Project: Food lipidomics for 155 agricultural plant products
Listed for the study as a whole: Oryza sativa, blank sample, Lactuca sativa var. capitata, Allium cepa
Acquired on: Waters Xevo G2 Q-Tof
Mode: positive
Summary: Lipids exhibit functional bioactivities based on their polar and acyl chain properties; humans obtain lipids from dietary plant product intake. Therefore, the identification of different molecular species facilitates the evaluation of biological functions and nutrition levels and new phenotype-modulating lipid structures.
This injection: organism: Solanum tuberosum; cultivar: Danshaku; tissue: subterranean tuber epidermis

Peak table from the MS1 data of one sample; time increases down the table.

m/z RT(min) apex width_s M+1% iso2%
894.691 5.78 5.3e2 4 - -
926.758 5.78 4.0e2 7 - -
301.215 5.79 4.1e2 9 - -
887.688 5.79 4.0e2 8 - -
575.488 5.79 3.8e2 8 - -
840.608 5.79 2.9e2 7 - -
846.695 5.79 2.5e2 10 - -
874.714 5.80 6.6e2 9 - -
716.509 5.80 5.9e2 12 - -
425.286 5.80 4.9e2 6 - -
614.559 5.80 4.0e2 9 - -
886.664 5.80 3.3e2 6 - -
1053.766 5.82 5.3e2 7 - -
177.056 5.82 4.5e2 9 - -
585.497 5.82 2.7e2 8 - -
759.570 5.83 8.4e2 17 28 -
845.712 5.83 7.3e2 9 - -
715.506 5.83 5.5e2 7 - -
846.729 5.83 4.7e2 7 - -
713.488 5.83 4.3e2 11 - -
673.479 5.83 4.3e2 9 - -
128.109 5.83 3.4e2 10 - -
810.614 5.83 3.1e2 10 - -
579.538 5.83 2.7e2 7 - -
369.353 5.86 9.9e2 8 - -
170.132 5.86 8.3e2 13 - -
886.705 5.86 5.8e2 6 - -
697.473 5.86 4.5e2 9 - -
690.534 5.86 3.5e2 8 - -
1218.888 5.86 3.2e2 6 - -
295.227 5.86 2.5e2 12 - -
1004.771 5.88 8.4e2 5 - -
796.649 5.88 6.9e2 8 - -
712.496 5.88 5.9e2 15 - -
188.960 5.88 3.9e2 6 - -
860.700 5.88 3.3e2 7 - -
383.286 5.88 3.0e2 5 - -
297.259 5.90 6.1e2 4 - -
427.373 5.90 5.8e2 8 - -
904.720 5.90 4.5e2 12 - -
169.134 5.91 7.6e2 26 - -
886.725 5.91 4.6e2 5 - -
279.162 5.91 4.3e2 7 - -
780.528 5.91 3.4e2 18 - -
688.503 5.93 5.5e2 11 - -
900.735 5.94 6.0e2 8 - -
873.643 5.94 4.4e2 18 - -
860.728 5.94 4.3e2 4 - -
575.501 5.94 4.2e2 7 - -
839.687 5.94 2.8e2 6 - -
467.450 5.94 2.5e2 9 - -
781.561 5.94 2.5e2 12 - -
781.544 5.96 8.2e2 4 - -
407.279 5.96 5.9e2 5 - -
716.523 5.96 4.7e2 13 - -
648.555 5.96 4.2e2 8 - -
871.697 5.96 4.1e2 15 - -
898.771 5.96 4.0e2 6 - -
585.485 5.96 4.0e2 10 - -
912.738 5.96 3.1e2 4 - -
885.741 5.96 2.7e2 7 - -
840.655 5.97 9.7e2 12 58 -
170.130 5.97 9.3e2 35 - -
128.106 5.97 5.0e2 4 - -
301.220 5.97 3.9e2 6 - -
167.038 5.97 3.7e2 6 - -
188.956 5.98 5.8e2 8 - -
845.691 6.00 6.9e2 8 - -
840.638 6.00 6.3e2 8 - -
618.530 6.00 5.8e2 10 - -
1077.775 6.00 5.6e2 6 - -
190.958 6.00 4.3e2 7 - -
814.645 6.00 4.2e2 11 - -
886.747 6.00 3.8e2 7 - -
601.581 6.00 3.5e2 6 - -
823.658 6.00 2.7e2 8 - -
147.931 6.03 7.8e2 29 - -
782.578 6.03 7.0e2 8 - -
697.480 6.03 5.1e2 6 - -
887.735 6.03 3.3e2 8 - -
646.560 6.03 3.1e2 6 - -
597.485 6.03 2.9e2 7 - -
883.722 6.05 8.1e2 9 - -
149.059 6.05 4.4e2 4 - -
139.124 6.05 3.7e2 8 - -
1191.028 6.05 3.6e2 3 - -
279.154 6.05 3.3e2 5 - -
836.664 6.06 9.6e2 11 - -
882.712 6.06 7.2e2 9 - -
696.467 6.06 2.8e2 4 - -
688.494 6.07 7.0e2 5 - -
667.597 6.07 5.9e2 3 - -
133.064 6.07 5.2e2 4 - -
699.258 6.07 4.1e2 6 - -
890.710 6.07 3.9e2 7 - -
149.023 6.08 9.3e2 33 - -
169.129 6.08 7.1e2 4 - -
906.724 6.08 5.8e2 6 - -
796.647 6.08 4.6e2 3 - -
901.728 6.08 3.7e2 5 - -
759.585 6.08 3.4e2 8 - -
850.628 6.08 3.2e2 6 - -
814.624 6.08 2.9e2 12 - -
575.505 6.09 8.0e2 6 - -
427.378 6.09 7.1e2 4 - -
188.958 6.09 5.2e2 17 - -
691.507 6.09 5.1e2 23 - -
713.491 6.09 4.8e2 3 - -
859.743 6.10 6.7e2 10 - -
901.743 6.10 3.6e2 5 - -
887.699 6.10 3.0e2 6 - -
918.728 6.10 3.0e2 3 - -
907.740 6.10 3.3e2 12 33 -
1220.883 6.10 2.7e2 4 - -
669.667 6.11 1.0e3 5 - -
850.662 6.11 6.2e2 5 - -
1072.797 6.11 4.9e2 4 - -
952.799 6.11 4.1e2 6 - -
147.928 6.11 2.8e2 7 - -
698.671 6.13 8.6e2 7 67 -
1006.799 6.13 7.0e2 4 - -
427.385 6.13 4.5e2 4 - -
139.121 6.13 3.1e2 12 - -
156.137 6.13 2.6e2 6 - -
169.133 6.14 7.1e2 4 - -
849.664 6.14 5.6e2 6 - -
821.689 6.14 2.7e2 6 - -
409.380 6.16 1.0e3 5 - -
884.717 6.16 6.6e2 7 60 -
911.754 6.16 5.7e2 5 - -
151.122 6.16 3.9e2 3 - -
691.524 6.16 3.0e2 10 34 -
903.725 6.16 2.8e2 7 - -
911.780 6.16 2.4e2 5 - -
888.738 6.17 6.7e2 8 - -
906.761 6.17 4.6e2 7 - -
873.724 6.17 4.0e2 10 - -
780.533 6.17 3.8e2 11 - -
784.588 6.17 3.2e2 3 - -
799.686 6.17 2.8e2 6 - -
892.733 6.17 2.7e2 6 - -
861.740 6.19 7.2e2 8 - -
149.932 6.19 6.3e2 9 - -
839.681 6.19 5.4e2 10 - -
873.742 6.19 4.9e2 8 - -
815.675 6.19 4.5e2 7 - -
688.481 6.19 3.9e2 10 59 -
875.779 6.19 3.5e2 7 - -
904.750 6.19 3.3e2 9 - -
911.742 6.19 3.2e2 7 - -
188.955 6.21 5.1e2 6 - -
754.689 6.22 3.0e2 6 - -
129.105 6.22 2.6e2 5 - -
1053.765 6.24 8.4e2 5 - -
955.780 6.25 4.6e2 2 91 -
603.507 6.25 4.2e2 6 - -
915.759 6.25 3.6e2 3 - -
574.505 6.26 8.7e2 5 - -
1054.753 6.26 6.1e2 2 - -
603.495 6.26 3.1e2 7 - -
170.129 6.27 8.2e2 6 - -
591.516 6.27 5.0e2 3 - -
902.737 6.27 4.6e2 1 - -
604.527 6.27 4.5e2 4 - -
199.168 6.27 3.8e2 8 - -
847.713 6.27 3.7e2 5 - -
575.503 6.28 8.0e2 4 - -
632.554 6.28 5.7e2 5 - -
427.376 6.28 5.5e2 5 - -
1079.775 6.28 3.8e2 3 - -
786.596 6.28 3.3e2 10 - -
849.649 6.28 2.9e2 3 - -
865.680 6.28 5.1e2 3 - -
139.124 6.28 4.3e2 10 - -
784.575 6.28 4.3e2 6 - -
171.140 6.28 2.5e2 7 - -
900.748 6.29 4.9e2 9 - -
392.285 6.29 3.8e2 6 - -
712.519 6.29 3.7e2 11 - -
949.758 6.29 3.4e2 3 - -
129.100 6.29 3.4e2 1 - -
718.524 6.29 3.2e2 2 - -
845.676 6.29 6.7e2 5 - -
149.931 6.29 6.4e2 6 - -
191.108 6.29 4.3e2 5 - -
909.747 6.29 4.0e2 10 - -
151.122 6.29 3.3e2 3 - -
675.565 6.29 2.5e2 5 - -
1461.964 6.30 9.5e2 9 - -
600.514 6.30 6.9e2 5 - -
758.572 6.30 6.9e2 11 - -
183.150 6.30 4.0e2 4 - -
279.160 6.30 3.8e2 13 - -
1031.784 6.31 5.1e2 5 - -
828.645 6.31 4.6e2 8 - -
618.549 6.31 4.2e2 8 - -
841.687 6.32 3.9e2 5 - -
392.289 6.32 3.5e2 9 - -
840.696 6.32 2.8e2 5 - -
601.500 6.32 2.5e2 6 - -
